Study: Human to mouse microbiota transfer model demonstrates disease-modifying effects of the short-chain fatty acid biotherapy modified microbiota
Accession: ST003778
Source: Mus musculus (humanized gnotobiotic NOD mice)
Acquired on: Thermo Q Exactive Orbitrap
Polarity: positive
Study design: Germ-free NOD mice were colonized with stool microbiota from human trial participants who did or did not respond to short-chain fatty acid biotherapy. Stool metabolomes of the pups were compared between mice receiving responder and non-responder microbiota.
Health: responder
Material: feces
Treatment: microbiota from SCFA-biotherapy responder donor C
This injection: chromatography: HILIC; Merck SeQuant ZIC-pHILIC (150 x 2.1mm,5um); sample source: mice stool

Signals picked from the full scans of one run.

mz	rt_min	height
222.1340	12.55	2.3e6
329.1829	12.55	1.8e6
268.0929	12.56	3.7e6
116.0370	12.56	3.1e6
234.1451	12.56	1.4e6
244.1295	12.59	1.7e6
342.2388	12.59	1.2e6
366.1307	12.59	1.1e6
217.1552	12.59	1.0e6
305.1528	12.59	9.4e5
427.2446	12.59	9.2e5
331.1498	12.61	1.3e6
265.1120	12.61	1.2e6
116.0870	12.62	4.8e6
116.1015	12.62	3.1e6
433.0394	12.62	1.6e6
176.1286	12.64	4.9e6
196.0974	12.64	3.9e6
475.3262	12.64	3.4e6
162.0554	12.64	2.9e6
701.4941	12.64	2.2e6
224.0557	12.64	2.1e6
255.1068	12.64	1.7e6
354.0578	12.64	1.3e6
380.1802	12.64	1.1e6
322.1886	12.64	1.0e6
222.0879	12.64	9.7e5
327.1577	12.65	3.5e6
289.1394	12.65	2.1e6
160.0350	12.65	1.9e6
229.1550	12.65	1.8e6
240.1346	12.65	1.1e6
362.1755	12.67	4.4e6
200.0276	12.67	1.9e6
246.0375	12.67	1.5e6
381.1653	12.67	1.3e6
345.1645	12.67	1.2e6
138.0527	12.68	4.9e6
146.1656	12.68	1.1e6
299.1362	12.70	3.1e6
172.0721	12.70	1.4e6
195.1134	12.70	1.2e6
387.1765	12.70	1.2e6
702.4969	12.70	9.4e5
116.0383	12.71	4.8e6
116.0883	12.71	3.2e6
340.1872	12.71	2.9e6
259.0927	12.71	2.4e6
383.1546	12.71	2.1e6
247.1655	12.71	1.6e6
232.1389	12.71	1.4e6
179.1112	12.71	9.3e5
310.1502	12.73	3.7e6
284.0996	12.73	3.7e6
247.0582	12.73	2.1e6
799.1714	12.73	2.1e6
238.1917	12.73	1.3e6
306.0813	12.73	1.2e6
333.1774	12.73	1.2e6
390.1880	12.73	1.2e6
143.0343	12.73	9.3e5
270.1203	12.73	9.2e5
339.1551	12.74	9.8e5
272.0759	12.74	9.3e5
224.0922	12.76	2.5e6
379.1714	12.76	2.2e6
173.0925	12.76	1.9e6
258.0864	12.76	1.3e6
180.0871	12.77	3.7e6
337.1624	12.77	2.7e6
175.0606	12.77	1.7e6
407.1053	12.77	1.6e6
219.1344	12.77	1.5e6
355.1504	12.77	1.0e6
314.1236	12.77	9.7e5
298.1151	12.79	4.4e6
299.1602	12.79	1.3e6
320.0974	12.79	1.2e6
116.0537	12.80	2.3e6
331.1146	12.80	1.3e6
211.0698	12.80	1.0e6
189.0876	12.82	4.5e6
375.1400	12.82	3.7e6
215.0532	12.82	3.1e6
301.1034	12.82	2.2e6
210.0978	12.82	2.0e6
362.1444	12.82	1.6e6
372.1417	12.82	1.3e6
427.1903	12.82	1.0e6
186.1131	12.83	2.0e6
196.0589	12.83	2.0e6
143.0818	12.83	1.9e6
116.0391	12.83	1.3e6
399.1791	12.83	1.1e6
422.1663	12.83	1.1e6
291.1192	12.83	9.2e5
248.1246	12.85	1.6e6
176.6029	12.85	1.6e6
308.1611	12.85	9.6e5
391.1869	12.86	2.4e6
411.2244	12.86	2.3e6
210.1129	12.86	2.2e6
292.1394	12.86	2.1e6
255.1458	12.86	1.9e6
303.1555	12.86	1.7e6
184.0721	12.86	1.5e6
307.1021	12.86	1.3e6
242.1027	12.86	1.2e6
227.1392	12.86	1.2e6
465.2096	12.86	1.0e6
175.0798	12.88	3.2e6
439.1876	12.88	2.1e6
250.0925	12.88	1.3e6
357.1419	12.88	1.3e6
200.0860	12.88	1.1e6
267.0974	12.88	9.7e5
260.1972	12.89	3.9e6
128.0708	12.89	3.5e6
174.0873	12.89	2.6e6
243.0971	12.89	1.6e6
329.0846	12.89	1.5e6
329.1173	12.89	1.0e6
156.0771	12.91	2.1e6
226.0826	12.91	2.0e6
398.1568	12.91	1.2e6
434.1669	12.91	1.2e6
218.0406	12.91	1.1e6
298.1294	12.91	1.0e6
176.0842	12.91	9.5e5
256.1180	12.92	2.5e6
397.1223	12.92	1.6e6
246.0975	12.94	3.1e6
270.1088	12.94	1.2e6
300.1065	12.94	1.2e6
276.1076	12.94	1.0e6
368.1817	12.94	9.9e5
101.0597	12.94	9.7e5
192.0873	12.96	4.7e6
234.0778	12.96	3.3e6
311.1600	12.96	2.0e6
271.1012	12.96	1.9e6
346.1116	12.96	1.7e6
343.1122	12.96	1.2e6
252.0864	12.96	1.1e6
295.0919	12.96	1.1e6
205.0909	12.96	9.8e5
146.1295	12.97	2.1e6
350.0964	12.97	1.9e6
329.1473	12.97	1.3e6
262.0689	12.97	1.1e6
258.1339	12.99	2.8e6
275.1361	12.99	1.6e6
227.0644	12.99	1.5e6
135.0849	12.99	1.1e6
208.1814	12.99	1.1e6
204.0976	12.99	9.7e5
268.1179	12.99	9.1e5
160.1622	13.00	3.2e6
202.1080	13.00	2.8e6
330.1163	13.00	2.2e6
203.1032	13.00	1.9e6
285.1568	13.00	1.5e6
470.1870	13.00	1.5e6
400.2188	13.00	1.4e6
492.1701	13.00	1.2e6
300.1202	13.00	1.2e6
323.1605	13.00	9.8e5
87.0441	13.00	9.3e5
314.1705	13.00	9.2e5
208.1186	13.02	1.9e6
147.1150	13.02	1.4e6
329.1700	13.02	9.6e5
155.0109	13.03	1.6e6
268.0804	13.03	1.4e6
207.0768	13.03	1.2e6
88.0758	13.03	1.2e6
289.1523	13.03	1.2e6
147.0443	13.03	1.2e6
296.1346	13.03	1.1e6
261.1086	13.03	1.1e6
343.1626	13.03	1.0e6
136.0760	13.05	5.3e6
288.1077	13.05	5.2e6
272.1251	13.05	4.6e6
308.1351	13.05	4.3e6
345.0463	13.05	3.4e6
332.1937	13.05	1.6e6
330.1496	13.05	1.5e6
319.1623	13.05	1.5e6
146.1406	13.05	1.4e6
394.1723	13.05	1.1e6
347.1244	13.06	3.2e6
218.1395	13.06	2.0e6
282.1200	13.06	1.8e6
367.1501	13.06	1.3e6
309.1431	13.06	1.1e6
119.0493	13.06	1.0e6
267.0977	13.06	9.6e5
155.0453	13.06	9.2e5
277.0902	13.08	2.7e6
